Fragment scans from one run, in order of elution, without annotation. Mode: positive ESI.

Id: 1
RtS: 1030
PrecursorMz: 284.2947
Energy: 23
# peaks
  [284.295, 100]

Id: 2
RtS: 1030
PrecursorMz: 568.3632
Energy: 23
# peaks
  [74.943, 18]
  [139.141, 19]
  [202.066, 27]
  [218.096, 22]
  [483.272, 100]

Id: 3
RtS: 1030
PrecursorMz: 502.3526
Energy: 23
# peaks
  [56.940, 65]
  [74.964, 56]
  [167.055, 83]
  [183.033, 69]
  [233.245, 62]
  [253.889, 57]
  [281.052, 63]
  [299.062, 100]
  [306.023, 59]
  [307.682, 58]
  [342.987, 59]
  [415.034, 74]
  [432.745, 60]

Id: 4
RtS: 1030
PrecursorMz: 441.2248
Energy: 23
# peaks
  [441.191, 4]
  [441.225, 100]
  [441.298, 5]

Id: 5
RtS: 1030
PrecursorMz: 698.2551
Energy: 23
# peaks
  [102.128, 100]
  [193.035, 17]
  [221.084, 33]
  [295.103, 47]
  [369.122, 62]
  [394.721, 18]
  [397.332, 34]
  [448.039, 18]
  [481.422, 21]
  [509.457, 42]
  [515.751, 16]
  [537.488, 40]

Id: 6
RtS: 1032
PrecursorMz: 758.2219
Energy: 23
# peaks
  [167.055, 8]
  [221.084, 13]
  [225.043, 9]
  [239.095, 21]
  [281.051, 33]
  [295.103, 9]
  [299.062, 100]
  [341.019, 10]
  [355.070, 45]
  [359.028, 30]
  [415.037, 40]
  [429.089, 56]
  [503.107, 50]
  [758.223, 7]

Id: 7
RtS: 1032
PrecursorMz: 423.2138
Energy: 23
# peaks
  [55.932, 1]
  [60.074, 1]
  [68.990, 1]
  [75.947, 1]
  [89.060, 1]
  [133.086, 2]
  [328.306, 1]
  [423.214, 100]

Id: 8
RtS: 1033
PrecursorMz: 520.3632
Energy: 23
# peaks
  [83.888, 98]
  [194.006, 100]
  [320.006, 96]
  [389.354, 99]

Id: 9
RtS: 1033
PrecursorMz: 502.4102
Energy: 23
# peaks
  [99.120, 34]
  [102.849, 34]
  [126.011, 32]
  [128.969, 38]
  [149.045, 32]
  [202.066, 69]
  [206.938, 32]
  [252.073, 34]
  [272.746, 36]
  [281.051, 42]
  [299.063, 100]
  [415.037, 72]

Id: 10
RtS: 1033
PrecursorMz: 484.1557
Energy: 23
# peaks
  [76.944, 5]
  [107.967, 33]
  [133.086, 13]
  [327.203, 7]
  [367.671, 6]
  [399.178, 100]
  [467.358, 16]

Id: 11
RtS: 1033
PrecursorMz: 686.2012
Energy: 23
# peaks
  [221.085, 10]
  [225.043, 9]
  [239.095, 15]
  [299.061, 8]
  [355.069, 31]
  [356.070, 15]
  [357.066, 35]
  [359.029, 27]
  [360.029, 13]
  [361.027, 29]
  [429.089, 63]
  [430.089, 46]
  [431.087, 100]
  [686.201, 20]

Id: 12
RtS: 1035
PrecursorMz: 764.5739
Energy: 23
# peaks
  [88.086, 4]
  [102.128, 100]
  [431.764, 4]
  [549.168, 4]
  [607.393, 12]
  [663.085, 5]
  [663.452, 18]

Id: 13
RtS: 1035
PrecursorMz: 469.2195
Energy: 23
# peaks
  [163.181, 2]
  [173.216, 2]
  [182.003, 2]
  [323.111, 3]
  [469.220, 100]

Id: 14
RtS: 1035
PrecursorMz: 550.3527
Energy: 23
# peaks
  [103.107, 97]
  [191.090, 100]
  [215.786, 90]
  [246.025, 97]
  [257.728, 85]
  [443.341, 97]

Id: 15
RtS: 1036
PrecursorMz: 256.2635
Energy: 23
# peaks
  [256.186, 1]
  [256.263, 100]

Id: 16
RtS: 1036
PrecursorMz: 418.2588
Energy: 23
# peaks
  [70.881, 51]
  [111.027, 45]
  [118.944, 46]
  [127.991, 48]
  [202.065, 100]
  [281.094, 50]
  [322.730, 59]
  [357.119, 52]

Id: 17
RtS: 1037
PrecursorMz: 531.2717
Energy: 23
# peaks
  [69.922, 2]
  [121.860, 2]
  [153.883, 2]
  [162.984, 2]
  [276.760, 3]
  [370.303, 4]
  [371.147, 3]
  [531.271, 100]

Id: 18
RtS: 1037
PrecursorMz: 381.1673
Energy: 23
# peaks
  [380.353, 2]
  [381.167, 100]
  [381.298, 7]
  [381.354, 2]

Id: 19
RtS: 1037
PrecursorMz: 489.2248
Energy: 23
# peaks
  [126.829, 1]
  [202.066, 1]
  [249.048, 1]
  [319.288, 1]
  [377.187, 1]
  [433.251, 1]
  [447.356, 1]
  [489.225, 100]

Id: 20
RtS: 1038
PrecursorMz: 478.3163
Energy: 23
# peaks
  [117.952, 95]
  [190.989, 94]
  [247.267, 100]
  [333.985, 89]
  [404.781, 85]
  [404.825, 97]

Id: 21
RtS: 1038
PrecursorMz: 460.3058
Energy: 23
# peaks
  [53.053, 81]
  [82.945, 100]
  [82.971, 89]
  [209.225, 89]

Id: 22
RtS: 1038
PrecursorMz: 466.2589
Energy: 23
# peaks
  [60.060, 36]
  [83.117, 44]
  [106.130, 40]
  [107.967, 52]
  [307.721, 44]
  [324.865, 39]
  [381.167, 100]

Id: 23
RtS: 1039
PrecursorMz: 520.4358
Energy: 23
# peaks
  [181.950, 45]
  [182.011, 55]
  [202.066, 100]
  [236.766, 54]
  [394.383, 44]

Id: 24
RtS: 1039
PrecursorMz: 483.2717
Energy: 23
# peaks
  [68.912, 6]
  [80.924, 5]
  [107.967, 51]
  [133.086, 16]
  [140.140, 5]
  [170.958, 5]
  [177.112, 7]
  [399.178, 100]
  [467.358, 19]

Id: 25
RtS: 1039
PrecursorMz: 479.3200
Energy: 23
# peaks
  [67.031, 91]
  [73.089, 100]
  [81.094, 87]
  [109.936, 84]

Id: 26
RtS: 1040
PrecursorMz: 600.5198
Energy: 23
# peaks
  [96.125, 84]
  [115.083, 74]
  [200.006, 100]
  [208.757, 77]
  [272.763, 79]
  [496.254, 80]

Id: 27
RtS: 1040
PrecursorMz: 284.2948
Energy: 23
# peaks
  [284.295, 100]

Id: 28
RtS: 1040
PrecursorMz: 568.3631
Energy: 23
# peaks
  [121.093, 13]
  [224.169, 14]
  [313.663, 15]
  [335.727, 15]
  [353.409, 16]
  [483.272, 100]

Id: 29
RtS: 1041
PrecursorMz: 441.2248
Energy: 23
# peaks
  [441.225, 100]
  [441.298, 5]

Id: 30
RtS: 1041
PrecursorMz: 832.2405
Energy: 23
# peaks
  [95.057, 5]
  [194.793, 5]
  [221.084, 12]
  [239.095, 7]
  [253.939, 5]
  [281.051, 12]
  [299.062, 24]
  [355.070, 100]
  [359.029, 14]
  [415.036, 14]
  [429.090, 11]
  [568.063, 5]
  [592.468, 5]
  [805.514, 6]

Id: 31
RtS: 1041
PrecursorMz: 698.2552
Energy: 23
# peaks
  [76.999, 17]
  [102.128, 100]
  [171.837, 21]
  [221.084, 32]
  [226.010, 18]
  [239.094, 28]
  [285.970, 18]
  [295.104, 54]
  [369.121, 28]
  [397.332, 27]
  [451.088, 20]
  [481.424, 25]
  [509.455, 56]
  [537.487, 26]

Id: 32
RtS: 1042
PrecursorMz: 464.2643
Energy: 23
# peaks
  [70.910, 66]
  [90.864, 81]
  [111.876, 78]
  [172.015, 66]
  [173.150, 72]
  [217.899, 100]
  [340.329, 70]

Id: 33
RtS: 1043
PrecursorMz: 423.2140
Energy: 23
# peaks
  [75.093, 1]
  [89.060, 2]
  [104.963, 1]
  [110.013, 1]
  [158.927, 1]
  [228.772, 1]
  [423.214, 100]

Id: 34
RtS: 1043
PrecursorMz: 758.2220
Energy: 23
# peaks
  [149.045, 16]
  [167.055, 11]
  [221.085, 16]
  [225.043, 13]
  [239.095, 21]
  [281.052, 32]
  [295.104, 10]
  [299.062, 100]
  [341.018, 10]
  [355.070, 49]
  [359.028, 44]
  [415.036, 48]
  [429.088, 70]
  [503.107, 63]

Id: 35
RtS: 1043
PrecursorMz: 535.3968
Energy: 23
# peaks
  [83.954, 1]
  [209.118, 1]
  [281.051, 1]
  [299.062, 3]
  [478.098, 1]
  [535.397, 100]

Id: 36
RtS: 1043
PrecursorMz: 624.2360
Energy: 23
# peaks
  [239.095, 100]
  [271.812, 66]
  [291.244, 74]
  [295.105, 88]
  [303.338, 62]
  [377.915, 73]
  [491.145, 67]

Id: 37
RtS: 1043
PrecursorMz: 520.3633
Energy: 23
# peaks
  [69.929, 100]
  [119.901, 97]
  [123.921, 95]
  [194.168, 96]
  [222.959, 99]
  [250.028, 93]
  [309.801, 97]
  [390.304, 96]

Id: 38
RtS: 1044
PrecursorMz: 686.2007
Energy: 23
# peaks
  [202.089, 12]
  [221.084, 11]
  [239.095, 18]
  [341.017, 10]
  [355.070, 28]
  [356.072, 15]
  [357.067, 37]
  [359.029, 21]
  [360.029, 11]
  [361.027, 28]
  [429.089, 61]
  [430.090, 35]
  [431.087, 100]
  [686.202, 14]

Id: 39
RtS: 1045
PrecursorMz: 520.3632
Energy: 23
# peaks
  [57.939, 52]
  [100.107, 51]
  [110.874, 57]
  [113.079, 61]
  [179.778, 63]
  [219.807, 68]
  [250.807, 59]
  [453.225, 100]
  [464.791, 63]

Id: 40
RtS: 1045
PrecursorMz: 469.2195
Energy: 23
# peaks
  [109.095, 2]
  [126.056, 3]
  [188.103, 2]
  [264.232, 2]
  [469.219, 100]

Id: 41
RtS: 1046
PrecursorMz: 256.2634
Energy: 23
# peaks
  [256.186, 1]
  [256.263, 100]

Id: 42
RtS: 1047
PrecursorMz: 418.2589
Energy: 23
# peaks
  [86.052, 86]
  [103.118, 81]
  [303.040, 79]
  [353.698, 96]
  [369.740, 77]
  [385.073, 93]
  [410.323, 84]
  [418.258, 100]

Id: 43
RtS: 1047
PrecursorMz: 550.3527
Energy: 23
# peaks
  [92.957, 93]
  [128.158, 89]
  [206.059, 85]
  [237.141, 100]
  [264.764, 89]
  [453.835, 91]
  [496.500, 84]

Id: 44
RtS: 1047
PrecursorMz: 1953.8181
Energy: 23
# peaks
  [160.265, 73]
  [164.062, 70]
  [193.824, 81]
  [263.309, 65]
  [288.688, 72]
  [403.309, 77]
  [531.799, 100]
  [630.763, 73]
  [639.528, 69]
  [639.691, 92]
  [657.824, 74]
  [1206.336, 72]
  [1247.002, 75]

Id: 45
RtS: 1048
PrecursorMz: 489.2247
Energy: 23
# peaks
  [72.882, 1]
  [217.931, 1]
  [259.727, 1]
  [291.152, 1]
  [377.189, 1]
  [433.250, 2]
  [449.265, 1]
  [469.334, 1]
  [477.805, 1]
  [489.224, 100]

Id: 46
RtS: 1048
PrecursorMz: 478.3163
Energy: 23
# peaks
  [69.506, 70]
  [76.529, 70]
  [95.529, 87]
  [101.226, 74]
  [105.595, 74]
  [127.230, 75]
  [139.659, 84]
  [145.731, 66]
  [169.105, 100]
  [225.476, 71]

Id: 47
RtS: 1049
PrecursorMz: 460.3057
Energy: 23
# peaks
  [70.079, 81]
  [78.962, 77]
  [173.095, 77]
  [214.115, 82]
  [214.130, 79]
  [230.752, 95]
  [238.113, 80]
  [340.288, 100]
  [420.675, 79]
  [437.700, 84]
  [460.305, 87]

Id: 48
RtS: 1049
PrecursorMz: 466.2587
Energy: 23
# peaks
  [101.132, 39]
  [126.952, 36]
  [128.846, 38]
  [262.863, 41]
  [381.166, 100]

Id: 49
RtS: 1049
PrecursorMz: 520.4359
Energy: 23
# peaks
  [91.005, 87]
  [176.877, 97]
  [183.794, 77]
  [217.970, 74]
  [284.909, 94]
  [331.845, 84]
  [368.675, 80]
  [382.942, 100]
  [440.286, 91]
  [461.556, 93]

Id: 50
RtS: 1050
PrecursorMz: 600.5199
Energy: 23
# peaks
  [133.086, 100]
  [200.044, 57]
  [202.066, 97]
  [227.013, 52]
  [281.761, 65]
  [302.692, 58]
  [359.268, 60]
  [415.252, 85]
  [446.439, 62]
  [470.056, 46]

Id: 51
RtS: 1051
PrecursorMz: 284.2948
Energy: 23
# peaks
  [284.295, 100]

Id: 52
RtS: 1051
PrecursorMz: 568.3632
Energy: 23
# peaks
  [77.902, 23]
  [107.967, 22]
  [141.116, 21]
  [189.833, 17]
  [354.195, 19]
  [465.807, 20]
  [483.270, 100]

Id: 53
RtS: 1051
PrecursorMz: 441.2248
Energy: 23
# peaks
  [441.191, 4]
  [441.224, 100]
  [441.297, 5]

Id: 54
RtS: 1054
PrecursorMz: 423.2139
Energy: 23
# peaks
  [55.963, 1]
  [89.059, 1]
  [205.805, 1]
  [423.214, 100]

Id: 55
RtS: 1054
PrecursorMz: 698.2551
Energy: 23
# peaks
  [102.128, 100]
  [221.084, 15]
  [239.095, 15]
  [241.084, 16]
  [295.104, 37]
  [299.061, 16]
  [369.122, 34]
  [397.332, 20]
  [425.241, 14]
  [442.786, 14]
  [467.877, 14]
  [481.431, 17]
  [509.456, 28]
  [537.487, 34]

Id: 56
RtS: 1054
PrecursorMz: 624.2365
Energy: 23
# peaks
  [105.976, 54]
  [239.094, 100]
  [337.773, 59]
  [396.229, 57]

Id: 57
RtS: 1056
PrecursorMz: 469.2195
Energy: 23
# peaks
  [123.047, 2]
  [154.123, 3]
  [465.913, 3]
  [469.219, 100]

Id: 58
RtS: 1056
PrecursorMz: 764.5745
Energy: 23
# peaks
  [102.128, 100]
  [140.862, 5]
  [160.009, 5]
  [202.066, 8]
  [221.090, 5]
  [255.227, 5]
  [284.996, 5]
  [405.067, 6]
  [551.332, 7]
  [607.392, 15]
  [642.575, 6]
  [663.452, 29]
  [748.189, 5]
  [764.573, 7]

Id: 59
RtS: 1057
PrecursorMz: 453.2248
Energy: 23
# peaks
  [63.051, 2]
  [81.070, 6]
  [86.008, 2]
  [89.059, 2]
  [95.086, 3]
  [99.080, 2]
  [109.101, 3]
  [127.112, 3]
  [140.124, 2]
  [155.143, 5]
  [183.174, 4]
  [202.066, 4]
  [342.885, 2]
  [453.225, 100]

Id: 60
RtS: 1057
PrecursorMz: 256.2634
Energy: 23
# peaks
  [256.186, 1]
  [256.263, 100]

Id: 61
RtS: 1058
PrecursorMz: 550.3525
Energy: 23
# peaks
  [92.117, 94]
  [105.965, 97]
  [159.974, 84]
  [208.952, 100]
  [417.865, 96]
  [515.522, 82]

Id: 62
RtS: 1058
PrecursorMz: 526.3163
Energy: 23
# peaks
  [78.009, 8]
  [78.949, 8]
  [104.869, 7]
  [107.967, 12]
  [108.866, 8]
  [114.074, 8]
  [133.086, 12]
  [199.143, 8]
  [207.255, 8]
  [229.116, 8]
  [327.202, 20]
  [341.926, 8]
  [432.286, 9]
  [441.225, 100]

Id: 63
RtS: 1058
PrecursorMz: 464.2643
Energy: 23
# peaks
  [66.986, 50]
  [81.098, 50]
  [86.964, 58]
  [97.030, 50]
  [138.982, 62]
  [179.225, 50]
  [202.066, 94]
  [202.089, 100]
  [243.052, 53]

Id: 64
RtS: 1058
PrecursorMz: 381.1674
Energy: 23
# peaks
  [380.352, 2]
  [381.167, 100]
  [381.298, 6]
  [381.356, 1]

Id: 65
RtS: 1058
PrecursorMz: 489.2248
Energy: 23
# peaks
  [112.126, 1]
  [127.138, 1]
  [154.955, 1]
  [377.188, 1]
  [430.039, 1]
  [433.251, 2]
  [477.765, 1]
  [489.225, 100]

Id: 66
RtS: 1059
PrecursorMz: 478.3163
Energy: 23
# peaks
  [200.151, 51]
  [202.066, 100]
  [203.861, 56]
  [210.070, 53]
  [463.198, 54]

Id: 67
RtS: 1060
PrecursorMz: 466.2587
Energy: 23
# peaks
  [59.001, 39]
  [59.003, 34]
  [85.932, 39]
  [92.971, 36]
  [100.025, 35]
  [107.967, 55]
  [381.168, 100]

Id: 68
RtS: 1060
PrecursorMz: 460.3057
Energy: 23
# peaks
  [77.971, 63]
  [82.945, 100]
  [202.066, 97]
  [231.045, 63]
  [238.255, 65]
  [341.152, 60]
  [404.318, 72]

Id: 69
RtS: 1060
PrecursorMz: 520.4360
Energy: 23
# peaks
  [60.019, 96]
  [128.883, 86]
  [247.728, 94]
  [277.988, 86]
  [334.818, 81]
  [334.844, 100]
  [463.333, 95]
  [494.351, 95]
  [501.700, 97]

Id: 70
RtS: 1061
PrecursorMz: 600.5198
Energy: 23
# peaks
  [73.425, 84]
  [83.414, 100]
  [88.543, 97]
  [95.901, 96]
  [111.236, 96]
  [122.532, 93]
  [142.909, 93]
  [170.817, 90]

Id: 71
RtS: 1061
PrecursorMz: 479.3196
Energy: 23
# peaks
  [59.621, 79]
  [96.651, 92]
  [120.115, 100]
  [203.860, 97]
  [218.445, 99]
  [243.524, 89]

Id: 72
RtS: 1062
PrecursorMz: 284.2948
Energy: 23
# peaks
  [284.295, 100]

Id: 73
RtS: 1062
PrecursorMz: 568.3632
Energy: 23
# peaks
  [107.967, 28]
  [130.970, 26]
  [169.864, 26]
  [190.902, 32]
  [202.066, 52]
  [214.751, 27]
  [483.273, 100]

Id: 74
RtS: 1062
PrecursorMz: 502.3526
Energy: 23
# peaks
  [58.947, 65]
  [107.984, 53]
  [148.934, 59]
  [179.191, 49]
  [281.052, 76]
  [299.063, 63]
  [319.210, 59]
  [415.037, 100]
  [464.018, 65]

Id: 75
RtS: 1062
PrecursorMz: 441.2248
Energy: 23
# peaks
  [441.225, 100]
  [441.297, 5]

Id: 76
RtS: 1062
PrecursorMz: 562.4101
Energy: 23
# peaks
  [60.658, 95]
  [70.527, 97]
  [73.118, 87]
  [91.674, 96]
  [122.903, 96]
  [160.289, 89]
  [188.712, 98]
  [391.193, 100]
  [413.568, 85]
  [433.715, 88]

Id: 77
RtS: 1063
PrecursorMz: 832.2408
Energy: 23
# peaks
  [213.816, 6]
  [221.085, 11]
  [231.798, 7]
  [239.095, 18]
  [281.050, 12]
  [299.061, 36]
  [355.070, 100]
  [415.037, 13]
  [429.089, 21]
  [435.855, 7]
  [462.164, 8]
  [503.110, 9]
  [658.759, 6]
  [779.020, 8]

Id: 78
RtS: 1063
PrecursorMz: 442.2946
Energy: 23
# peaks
  [114.130, 21]
  [141.094, 26]
  [305.058, 19]
  [352.338, 20]
  [353.874, 22]
  [378.688, 20]
  [386.395, 20]
  [442.300, 100]

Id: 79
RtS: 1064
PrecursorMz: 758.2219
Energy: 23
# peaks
  [149.045, 10]
  [167.055, 6]
  [221.084, 17]
  [239.095, 25]
  [281.051, 36]
  [299.061, 100]
  [299.081, 6]
  [341.019, 8]
  [355.070, 39]
  [359.029, 37]
  [415.036, 39]
  [429.088, 61]
  [503.106, 50]
  [758.224, 8]

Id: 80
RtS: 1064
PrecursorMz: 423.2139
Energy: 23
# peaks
  [54.930, 1]
  [63.027, 1]
  [89.060, 2]
  [133.086, 1]
  [183.867, 1]
  [214.939, 1]
  [261.050, 1]
  [273.924, 1]
  [396.659, 1]
  [400.658, 1]
  [423.214, 100]

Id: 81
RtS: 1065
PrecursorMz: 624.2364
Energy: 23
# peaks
  [105.862, 67]
  [221.085, 74]
  [239.094, 95]
  [249.839, 68]
  [295.103, 100]
  [390.287, 62]
  [406.910, 67]
  [452.213, 62]
  [461.766, 59]

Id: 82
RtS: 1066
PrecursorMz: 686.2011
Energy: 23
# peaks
  [221.085, 9]
  [239.095, 13]
  [355.070, 23]
  [356.071, 18]
  [357.068, 31]
  [359.029, 29]
  [360.030, 15]
  [361.026, 27]
  [429.088, 53]
  [430.090, 45]
  [431.087, 100]
  [491.055, 6]
  [495.604, 6]
  [686.203, 11]

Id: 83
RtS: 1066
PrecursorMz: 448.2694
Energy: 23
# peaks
  [64.977, 80]
  [71.886, 100]
  [98.106, 81]
  [205.958, 76]
  [358.765, 76]

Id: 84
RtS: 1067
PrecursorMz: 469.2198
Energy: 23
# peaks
  [299.035, 2]
  [326.292, 3]
  [343.109, 2]
  [347.403, 2]
  [402.814, 2]
  [469.219, 100]

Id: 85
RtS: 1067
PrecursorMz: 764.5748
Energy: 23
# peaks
  [85.101, 5]
  [93.093, 4]
  [102.128, 100]
  [202.066, 7]
  [494.734, 4]
  [518.853, 4]
  [551.330, 4]
  [566.139, 4]
  [607.391, 12]
  [663.451, 28]

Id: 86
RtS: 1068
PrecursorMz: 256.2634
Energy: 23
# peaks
  [256.186, 1]
  [256.263, 100]

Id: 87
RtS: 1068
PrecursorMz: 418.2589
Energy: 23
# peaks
  [138.112, 74]
  [254.100, 85]
  [280.007, 79]
  [312.790, 68]
  [418.259, 100]

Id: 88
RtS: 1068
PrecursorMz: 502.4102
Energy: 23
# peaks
  [238.187, 34]
  [281.050, 52]
  [283.712, 37]
  [299.062, 61]
  [375.229, 35]
  [392.988, 37]
  [406.235, 36]
  [415.038, 100]
  [419.438, 36]

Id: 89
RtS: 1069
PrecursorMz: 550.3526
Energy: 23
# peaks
  [68.963, 84]
  [120.945, 81]
  [136.037, 96]
  [213.980, 100]
  [264.802, 93]
  [436.499, 77]
  [438.405, 81]
  [491.489, 96]

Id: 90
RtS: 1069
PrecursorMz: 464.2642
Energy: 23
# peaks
  [57.890, 91]
  [173.972, 95]
  [245.195, 100]
  [305.913, 87]

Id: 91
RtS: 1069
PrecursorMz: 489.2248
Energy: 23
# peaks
  [125.840, 1]
  [219.831, 1]
  [377.186, 1]
  [433.251, 1]
  [489.225, 100]

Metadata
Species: Homo sapiens
Acquired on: Thermo Orbitrap Exploris 240
Preparation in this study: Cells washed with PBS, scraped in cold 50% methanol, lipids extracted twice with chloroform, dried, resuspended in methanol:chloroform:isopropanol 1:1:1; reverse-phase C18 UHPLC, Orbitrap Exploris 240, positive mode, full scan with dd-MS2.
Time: 72 hours post infection
Strain: HFF-hTERT fibroblasts
Treatment: mock infection
Material: cultured fibroblast cells
Dataset: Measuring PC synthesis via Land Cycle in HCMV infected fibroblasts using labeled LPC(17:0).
